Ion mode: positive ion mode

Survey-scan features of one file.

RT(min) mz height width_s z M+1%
2.60 565.300 4.6e3 3 - -
2.60 416.892 4.0e3 3 3 59
2.60 394.854 3.5e3 3 3 50
2.60 804.393 3.1e3 2 - -
2.60 494.284 2.7e3 3 - -
2.60 465.755 2.7e3 3 - -
2.60 256.954 2.7e3 15 - -
2.60 565.509 2.6e3 3 - -
2.60 611.355 2.5e3 2 - -
2.60 571.998 2.5e3 2 3 99
2.60 471.252 2.3e3 2 2 82
2.60 623.305 2.1e3 3 - -
2.60 603.298 7.7e3 3 2 92
2.60 494.276 3.7e3 3 - -
2.60 494.027 3.1e3 3 2 60
2.60 613.039 2.1e3 2 - -
2.60 804.727 2.1e3 2 - -
2.61 993.505 1.0e4 2 1 11
2.61 993.704 9.6e3 2 - -
2.61 834.415 9.0e3 2 3 76
2.61 993.304 8.4e3 2 1 34
2.61 993.906 8.4e3 2 - -
2.61 715.353 6.9e3 2 - -
2.61 607.052 6.5e3 3 2 41
2.61 834.238 6.3e3 2 3 148
2.61 606.802 6.2e3 3 2 82
2.61 621.073 6.2e3 2 - -
2.61 715.498 5.8e3 3 - -
2.61 715.213 5.2e3 2 - -
2.61 621.818 4.7e3 2 - -
2.61 715.639 4.6e3 3 - -
2.61 994.104 4.6e3 2 - -
2.61 993.103 3.3e3 2 - -
2.61 448.590 3.1e3 2 3 74
2.61 694.933 3.0e3 3 - -
2.61 715.782 2.9e3 2 - -
2.61 840.740 2.5e3 2 - -
2.61 834.083 2.5e3 2 - -
2.61 695.071 2.5e3 3 - -
2.61 621.946 2.2e3 2 - -
2.61 827.753 1.1e4 2 1 78
2.61 834.251 6.2e3 2 3 149
2.61 652.803 6.0e3 2 2 82
2.61 367.542 3.0e3 2 3 67
2.61 452.727 2.3e3 3 - -
2.61 448.188 2.3e3 3 - -
2.62 456.237 3.0e3 3 - -
2.62 314.606 1.0e4 2 - -
2.62 538.755 8.3e3 2 - -
2.62 656.350 7.3e3 3 3 96
2.62 323.819 7.1e3 2 3 49
2.62 574.629 5.4e3 2 3 84
2.62 493.268 3.9e3 2 - -
2.62 422.734 3.7e3 2 - -
2.62 502.005 3.6e3 2 - -
2.62 177.136 3.3e3 5 - -
2.62 498.779 3.2e3 2 - -
2.62 502.252 3.1e3 3 - -
2.62 545.620 2.4e3 2 3 77
2.62 210.073 2.1e3 2 - -
2.63 527.767 7.5e3 2 2 54
2.63 234.611 4.6e3 2 - -
2.63 580.302 3.1e3 3 3 92
2.63 405.236 3.1e3 2 - -
2.63 177.140 3.0e3 3 - -
2.63 450.589 7.4e3 2 3 74
2.63 631.970 6.5e3 2 3 99
2.63 512.259 5.4e3 2 2 56
2.63 629.965 4.5e3 2 - -
2.63 259.038 2.6e3 2 - -
2.63 351.200 2.5e3 2 - -
2.63 624.639 2.5e3 2 3 113
2.63 587.341 2.3e3 2 - -
2.63 503.267 2.3e3 2 - -
2.63 587.832 2.2e3 2 - -
2.63 630.631 2.2e3 2 - -
2.63 105.033 2.1e3 3 - -
2.63 383.893 2.1e3 2 3 70
2.64 496.757 1.2e4 2 2 46
2.64 538.977 1.0e4 2 3 93
2.64 472.977 5.7e3 3 2 31
2.64 639.297 5.6e3 3 3 94
2.64 472.726 5.3e3 2 2 64
2.64 370.673 4.7e3 3 - -
2.64 925.467 3.5e3 2 2 95
2.64 413.972 3.3e3 2 - -
2.64 587.587 3.1e3 2 - -
2.64 702.389 2.3e3 4 - -
2.64 470.069 2.3e3 2 - -
2.64 470.273 2.2e3 2 - -
2.64 333.701 7.4e3 2 2 40
2.64 666.395 4.5e3 2 1 35
2.64 520.322 4.4e3 2 1 30
2.64 483.941 3.3e3 2 3 60
2.64 719.342 3.2e3 1 - -
2.64 363.457 2.5e3 3 - -
2.65 327.524 5.6e3 2 3 46
2.65 539.486 4.7e3 2 - -
2.65 539.686 3.8e3 2 - -
2.65 522.696 3.8e3 2 - -
2.65 363.204 3.4e3 2 - -
2.65 522.900 3.2e3 2 - -
2.65 674.101 3.2e3 2 2 43
2.65 502.756 3.1e3 3 - -
2.65 674.349 3.0e3 3 - -
2.65 419.241 2.7e3 3 - -
2.65 375.137 2.7e3 3 - -
2.65 653.117 2.6e3 3 2 39
2.65 673.849 2.2e3 3 - -
2.65 491.283 2.2e3 3 - -
2.65 725.899 2.1e3 2 - -
2.65 308.185 1.0e4 3 2 33
2.65 452.261 4.4e3 2 3 71
2.65 414.188 4.3e3 2 2 67
2.65 502.508 3.3e3 4 - -
2.65 615.360 3.0e3 2 - -
2.65 241.976 2.8e3 3 - -
2.65 522.495 2.6e3 3 - -
2.65 494.773 2.2e3 3 - -
2.66 371.226 1.0e4 2 1 20
2.66 276.463 4.0e3 2 - -
2.66 362.241 3.7e3 3 - -
2.66 426.749 3.7e3 3 2 52
2.66 606.320 3.7e3 2 - -
2.66 593.907 2.8e3 3 - -
2.66 409.180 2.6e3 2 - -
2.66 489.241 2.5e3 3 3 64
2.66 325.206 2.2e3 1 - -
2.66 391.946 2.1e3 2 - -
2.67 718.889 3.4e3 2 2 78
2.67 415.730 3.1e3 2 - -
2.67 594.107 3.1e3 3 - -
2.67 492.248 2.8e3 3 3 72
2.67 271.916 2.5e3 2 - -
2.67 593.709 2.1e3 2 - -
2.67 239.966 6.5e3 2 - -
2.67 413.212 3.7e3 2 2 50
2.67 519.764 3.3e3 2 - -
2.67 456.729 2.9e3 2 - -
2.67 648.142 2.4e3 3 - -
2.68 517.767 2.8e3 1 - -
2.68 518.017 2.7e3 2 - -
2.68 540.119 2.3e3 2 3 55
2.68 572.978 3.8e3 2 3 88
2.68 541.948 3.8e3 2 3 76
2.68 336.191 3.7e3 3 - -
2.68 704.340 3.5e3 2 2 76
2.68 397.978 3.1e3 2 - -
2.68 647.939 2.9e3 3 - -
2.68 406.962 2.8e3 2 - -
2.68 690.353 2.6e3 3 - -
2.68 639.872 2.2e3 3 2 67
2.69 406.711 3.1e3 3 - -
2.69 325.148 2.9e3 2 - -
2.69 173.930 2.7e3 205 - -
2.69 387.155 2.4e3 2 - -
2.69 655.297 2.2e3 2 3 60
2.69 215.125 1.1e4 3 - -
2.69 433.193 7.9e3 2 3 71
2.69 642.317 6.8e3 3 3 94
2.69 118.122 5.3e3 13 - -
2.69 543.612 3.6e3 2 3 93
2.69 683.019 2.8e3 2 3 110
2.69 445.907 2.5e3 4 3 107
2.69 491.730 2.5e3 2 - -
2.69 446.235 2.4e3 3 - -
2.69 491.485 2.4e3 3 - -
2.69 145.005 2.1e3 7 - -
2.70 563.270 4.9e3 2 2 69
2.70 378.877 2.9e3 3 - -
2.70 717.865 2.4e3 2 2 53
2.70 738.042 7.0e3 2 3 123
2.70 554.535 6.5e3 2 - -
2.70 629.005 5.1e3 3 3 96
2.70 563.520 4.7e3 2 - -
2.70 541.284 2.4e3 2 2 88
2.70 319.166 2.3e3 2 - -
2.71 555.296 7.8e3 2 2 53
2.71 330.203 5.0e3 2 - -
2.71 207.125 2.6e3 3 - -
2.71 461.266 2.3e3 2 - -
2.71 646.590 1.2e4 2 2 41
2.71 646.339 8.4e3 2 2 95
2.71 656.076 5.0e3 2 2 43
2.71 620.328 4.3e3 3 2 48
2.71 620.078 3.5e3 2 2 111
2.71 517.473 3.3e3 2 - -
2.71 236.070 3.0e3 7 - -
2.71 615.825 3.0e3 2 - -
2.71 655.827 2.9e3 2 2 114
2.71 517.672 2.6e3 2 - -
2.71 861.446 2.2e3 2 3 157
2.71 461.011 2.0e3 1 2 59
2.72 517.270 4.1e3 2 - -
2.72 525.066 3.5e3 2 - -
2.72 450.245 3.4e3 3 2 55
2.72 481.256 3.2e3 3 - -
2.72 524.866 3.0e3 2 - -
2.72 691.556 2.9e3 3 2 118
2.72 525.263 2.5e3 2 - -
